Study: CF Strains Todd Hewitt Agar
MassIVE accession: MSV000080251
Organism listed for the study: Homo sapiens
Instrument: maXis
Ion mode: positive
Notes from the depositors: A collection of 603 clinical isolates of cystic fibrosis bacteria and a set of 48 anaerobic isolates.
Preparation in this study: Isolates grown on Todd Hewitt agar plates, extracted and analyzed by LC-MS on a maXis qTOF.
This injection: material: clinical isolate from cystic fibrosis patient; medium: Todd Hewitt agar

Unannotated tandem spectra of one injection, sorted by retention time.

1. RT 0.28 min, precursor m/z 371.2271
118.0814, 646; 125.0667, 91; 140.0627, 365; 167.1109, 152; 194.1213, 195; 195.1051, 999; 196.1073, 142; 254.1522, 905; 255.1555, 79; 257.0905, 190

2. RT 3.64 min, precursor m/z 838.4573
197.1292, 174; 215.1345, 178; 272.1588, 190; 337.2165, 162; 365.2188, 188; 581.3644, 299; 594.3250, 504; 609.3364, 200; 624.3391, 177; 838.4595, 999

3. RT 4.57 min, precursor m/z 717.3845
229.1550, 207; 230.1164, 178; 245.1125, 999; 344.1790, 383; 381.2040, 157; 409.2042, 337; 508.2755, 380; 584.3306, 184; 607.3439, 522; 608.3505, 154

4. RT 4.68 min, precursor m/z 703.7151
200.1360, 298; 228.1336, 308; 245.1117, 999; 246.1119, 147; 455.2595, 275; 456.2618, 171; 583.3167, 485; 584.3312, 161; 620.3481, 165; 638.3526, 193

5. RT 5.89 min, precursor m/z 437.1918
81.0719, 136; 100.0727, 134; 130.9969, 147; 133.0596, 123; 159.0380, 143; 185.0150, 169; 202.1050, 231; 287.1082, 128; 426.3490, 143; 437.1904, 999

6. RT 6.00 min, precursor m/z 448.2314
105.0712, 111; 111.0449, 101; 133.0633, 999; 134.0677, 157; 134.9996, 160; 135.0689, 95; 138.1241, 88; 151.0715, 109; 305.1581, 91; 400.2479, 90

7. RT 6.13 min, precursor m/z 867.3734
437.1932, 76; 453.1679, 999; 454.1706, 279; 455.1678, 112

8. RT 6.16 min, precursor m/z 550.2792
118.0680, 149; 119.0488, 162; 119.0832, 263; 135.0002, 164; 136.0748, 168; 159.0887, 143; 386.9835, 151; 437.1921, 999; 437.2428, 259; 438.1996, 201

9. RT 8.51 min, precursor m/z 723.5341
261.0988, 193; 273.0504, 199; 537.4863, 315; 538.4887, 301; 551.5049, 229; 578.5266, 215; 682.4722, 221; 685.4302, 999; 686.4293, 201; 723.5347, 373

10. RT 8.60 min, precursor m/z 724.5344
148.9949, 224; 325.2706, 185; 326.2690, 147; 537.4766, 206; 587.5555, 154; 664.4385, 163; 685.4345, 999; 686.4340, 237; 688.4240, 154; 724.5330, 305

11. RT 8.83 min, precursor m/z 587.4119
162.0530, 58; 229.1414, 70; 247.2117, 60; 335.2267, 58; 387.1729, 81; 387.2433, 66; 469.1035, 91; 494.5236, 88; 568.0791, 65; 587.4117, 999

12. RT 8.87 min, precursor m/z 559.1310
88.0464, 137; 223.0634, 150; 224.0620, 130; 227.0433, 163; 301.0874, 137; 357.0638, 269; 365.2289, 132; 382.1365, 141; 416.2189, 135; 559.1284, 999

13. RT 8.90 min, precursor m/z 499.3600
162.9074, 58; 184.8883, 62; 228.9794, 53; 243.1161, 69; 359.2206, 59; 439.2031, 57; 483.3553, 53; 496.3390, 57; 496.8307, 133; 499.3593, 999

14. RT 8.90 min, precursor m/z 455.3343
51.9897, 107; 84.0816, 105; 124.0986, 105; 168.0602, 124; 184.8775, 107; 265.2104, 122; 265.2589, 112; 352.0565, 110; 431.2900, 119; 455.3344, 999

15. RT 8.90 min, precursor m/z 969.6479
107.9666, 189; 167.1723, 168; 337.1739, 163; 339.2887, 435; 340.2871, 171; 357.2979, 179; 488.8032, 210; 685.3676, 179; 685.4522, 171; 969.6461, 999

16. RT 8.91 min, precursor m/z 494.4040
60.0658, 107; 145.0861, 111; 184.8856, 120; 186.8478, 113; 223.0887, 113; 261.0184, 141; 277.1884, 133; 283.2625, 999; 284.2666, 252; 404.3324, 105

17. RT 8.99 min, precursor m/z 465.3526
117.9969, 98; 184.9018, 106; 190.8967, 91; 259.8441, 124; 350.7558, 99; 353.2225, 207; 368.3850, 104; 438.8074, 126; 442.4545, 89; 465.3526, 999

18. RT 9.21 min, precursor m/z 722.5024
251.2319, 124; 313.2750, 121; 325.2731, 156; 535.4706, 531; 536.4633, 120; 579.5447, 170; 664.4401, 123; 685.4337, 999; 686.4330, 269; 719.3207, 125

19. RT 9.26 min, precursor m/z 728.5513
95.0849, 47; 184.0743, 58; 325.2697, 59; 339.2873, 138; 589.5119, 126; 591.5242, 54; 685.4347, 999; 686.4379, 420; 687.4344, 174; 688.4637, 53

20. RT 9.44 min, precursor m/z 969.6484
326.8791, 139; 340.2945, 169; 341.3042, 194; 342.3031, 268; 401.2957, 134; 565.1743, 134; 570.4656, 166; 606.5522, 169; 967.6158, 153; 969.6484, 999

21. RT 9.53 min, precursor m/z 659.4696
87.0419, 90; 299.2521, 92; 311.2965, 94; 439.2039, 91; 495.2690, 279; 521.4594, 104; 551.3229, 179; 607.3909, 209; 657.4238, 89; 659.4677, 999

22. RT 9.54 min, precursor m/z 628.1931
223.0606, 453; 267.0037, 169; 285.0072, 326; 297.0819, 196; 299.0593, 224; 312.2844, 194; 343.3118, 172; 355.0688, 999; 356.0694, 297; 357.0606, 205

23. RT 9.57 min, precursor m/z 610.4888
89.0565, 101; 100.1206, 121; 126.1376, 96; 133.0874, 121; 270.9780, 94; 311.2934, 999; 312.2963, 358; 312.3690, 105; 467.4117, 104; 608.3524, 146

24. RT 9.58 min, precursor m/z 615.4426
87.0419, 83; 89.0602, 177; 101.0716, 87; 123.1326, 119; 166.0149, 91; 557.4454, 113; 606.2650, 97; 607.4207, 87; 613.4307, 84; 615.4420, 999

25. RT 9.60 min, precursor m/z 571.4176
55.0595, 62; 177.1081, 63; 221.1361, 74; 284.2928, 80; 311.2945, 77; 341.3038, 83; 518.3407, 68; 568.5680, 76; 569.4597, 62; 571.4168, 999

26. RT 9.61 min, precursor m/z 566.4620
113.0972, 142; 149.1294, 158; 284.2526, 136; 284.2915, 298; 311.2929, 999; 312.2988, 229; 334.2125, 136; 527.2816, 140; 564.3867, 198; 564.6359, 147

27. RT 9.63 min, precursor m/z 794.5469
130.1613, 184; 247.9315, 179; 499.1504, 199; 551.3297, 604; 552.3256, 393; 607.3866, 584; 608.4007, 388; 609.3944, 175; 663.4517, 999; 664.4583, 529

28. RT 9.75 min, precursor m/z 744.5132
175.1321, 447; 184.0742, 274; 207.9986, 292; 215.1450, 246; 322.2710, 357; 325.2716, 999; 326.2767, 748; 561.4895, 603; 562.4819, 490; 605.5414, 334

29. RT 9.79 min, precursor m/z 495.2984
135.1154, 112; 168.0728, 96; 303.2968, 92; 310.3061, 108; 318.7817, 105; 339.3159, 114; 380.6761, 103; 493.3679, 98; 493.5381, 105; 495.3011, 999

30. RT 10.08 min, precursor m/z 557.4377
87.0420, 136; 90.0649, 145; 154.0589, 148; 258.0974, 201; 271.0926, 136; 311.2913, 251; 401.2218, 168; 425.4145, 166; 457.2957, 148; 557.4401, 999

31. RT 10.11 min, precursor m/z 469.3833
108.0387, 104; 132.0823, 152; 162.9019, 126; 184.8906, 160; 227.1057, 108; 253.1324, 108; 401.1041, 99; 466.3603, 117; 467.5247, 100; 469.3885, 999

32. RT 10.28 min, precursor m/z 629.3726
135.0025, 124; 190.8988, 132; 212.1222, 160; 336.2696, 145; 341.3669, 122; 399.2403, 114; 520.2761, 116; 533.3208, 114; 563.4616, 170; 629.3727, 999

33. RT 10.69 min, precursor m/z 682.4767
120.9653, 903; 175.1374, 519; 193.1264, 607; 251.2828, 616; 273.1848, 551; 325.2742, 999; 339.2906, 527; 639.4337, 695; 640.4557, 551; 682.4753, 807

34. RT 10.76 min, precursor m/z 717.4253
325.2768, 297; 575.4951, 333; 577.5197, 269; 669.4090, 999; 670.4084, 422; 671.4131, 331; 702.3990, 513; 703.4026, 390; 704.4043, 388; 717.4146, 449

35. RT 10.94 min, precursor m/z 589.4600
85.1016, 72; 157.1333, 84; 202.1058, 71; 255.1573, 75; 387.2430, 65; 523.3528, 67; 525.3467, 67; 533.4702, 67; 587.5430, 999; 587.6197, 75

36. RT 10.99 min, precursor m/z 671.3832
81.0702, 155; 148.9958, 206; 162.9528, 157; 204.1176, 144; 269.0895, 151; 293.2853, 138; 326.2768, 231; 334.2703, 155; 669.4521, 195; 671.3823, 999

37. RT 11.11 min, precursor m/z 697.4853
93.9316, 427; 148.9951, 415; 159.0659, 427; 164.0059, 814; 298.0267, 438; 325.2749, 500; 467.8135, 393; 475.3094, 387; 571.4700, 438; 697.4763, 999

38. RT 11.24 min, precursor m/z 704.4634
157.1214, 295; 164.0060, 305; 177.1167, 339; 203.1254, 255; 215.1439, 286; 298.0236, 242; 563.4998, 223; 649.4216, 255; 665.4509, 235; 704.4585, 999

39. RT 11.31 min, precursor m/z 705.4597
164.0101, 82; 267.8418, 79; 351.2132, 92; 577.5138, 76; 631.3100, 95; 645.3569, 122; 645.3936, 141; 671.3792, 278; 672.3839, 191; 703.4069, 999

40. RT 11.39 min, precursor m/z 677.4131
316.1873, 182; 321.1270, 190; 350.2402, 185; 379.2950, 190; 432.0809, 185; 436.2854, 168; 591.4795, 174; 607.3918, 174; 663.4613, 210; 677.4156, 999

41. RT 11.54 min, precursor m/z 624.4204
175.0362, 136; 439.2065, 371; 440.2083, 193; 495.2657, 999; 496.2726, 158; 551.3312, 378; 552.3416, 237; 553.3392, 160; 607.3942, 196; 608.3966, 155

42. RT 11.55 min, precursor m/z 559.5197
122.9747, 87; 135.0023, 81; 158.9592, 159; 176.0636, 124; 188.0084, 106; 204.0653, 90; 230.1194, 91; 487.9628, 91; 515.3202, 202; 559.5205, 999

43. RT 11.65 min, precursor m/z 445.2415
160.0297, 171; 176.0667, 371; 244.0619, 151; 256.2639, 177; 296.1417, 151; 308.9488, 159; 311.1716, 191; 341.1899, 426; 399.2333, 226; 445.2407, 999

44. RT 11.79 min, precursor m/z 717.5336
130.1599, 138; 158.9646, 112; 474.3101, 498; 475.3173, 216; 530.3742, 584; 531.3802, 242; 575.5018, 136; 575.5672, 128; 586.4354, 999; 587.4438, 362

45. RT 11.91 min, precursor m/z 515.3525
135.0037, 177; 162.0459, 255; 170.9590, 160; 176.0666, 290; 197.9538, 187; 210.0799, 155; 274.2682, 160; 284.2629, 187; 447.2808, 157; 515.3557, 999

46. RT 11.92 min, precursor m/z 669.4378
90.9765, 100; 148.9921, 97; 164.0052, 98; 254.0349, 68; 282.2738, 110; 311.2868, 96; 395.1548, 67; 490.2762, 68; 590.9830, 66; 669.4381, 999

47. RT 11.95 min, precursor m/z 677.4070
74.9249, 153; 131.0345, 185; 148.9524, 165; 228.0209, 168; 293.0135, 153; 336.8054, 151; 433.4106, 185; 535.3238, 160; 663.4531, 216; 677.4087, 999

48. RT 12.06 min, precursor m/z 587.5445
132.9836, 84; 162.0496, 84; 261.1743, 79; 427.2718, 85; 439.3423, 85; 445.9002, 88; 459.3237, 115; 520.8532, 83; 565.3750, 91; 587.5457, 999

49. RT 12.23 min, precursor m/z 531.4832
135.0024, 239; 158.9629, 168; 162.9930, 85; 177.1238, 82; 203.0025, 87; 226.9493, 112; 239.1330, 85; 313.1273, 82; 315.1815, 82; 531.4818, 999

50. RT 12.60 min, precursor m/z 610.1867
167.0543, 264; 221.0827, 367; 239.0967, 428; 281.0494, 275; 285.0096, 507; 299.0621, 384; 355.0690, 999; 356.0700, 613; 357.0711, 248; 418.9953, 246

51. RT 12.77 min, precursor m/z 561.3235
100.0749, 131; 107.0082, 141; 229.1179, 123; 256.2675, 125; 457.2782, 137; 515.3081, 245; 525.5124, 117; 559.3832, 613; 559.5087, 215; 561.3242, 999

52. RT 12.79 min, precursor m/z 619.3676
196.9460, 145; 310.3076, 138; 313.1963, 133; 330.1341, 141; 515.3118, 131; 537.3879, 189; 577.3306, 136; 583.3745, 141; 617.4268, 238; 619.3663, 999

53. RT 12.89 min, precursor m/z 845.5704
104.9843, 100; 160.8640, 95; 193.9110, 101; 519.9501, 94; 537.3777, 106; 777.4078, 92; 777.5861, 999; 778.5973, 227; 779.5862, 127; 814.5342, 98

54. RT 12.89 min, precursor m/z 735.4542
129.0504, 138; 157.1017, 159; 161.0784, 166; 242.2823, 258; 255.2348, 146; 400.0952, 155; 530.4467, 136; 538.4156, 136; 689.4485, 140; 735.4504, 999

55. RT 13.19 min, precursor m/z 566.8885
90.9766, 118; 134.0134, 114; 158.9637, 431; 213.1454, 116; 226.9507, 999; 227.9520, 245; 282.2815, 118; 321.0155, 118; 341.3191, 138; 341.9254, 116

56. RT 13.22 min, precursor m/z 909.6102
124.0853, 402; 158.9628, 116; 226.9491, 271; 242.2816, 108; 247.1164, 100; 247.1653, 999; 248.1633, 119; 327.0876, 102; 362.9224, 140; 430.9120, 157
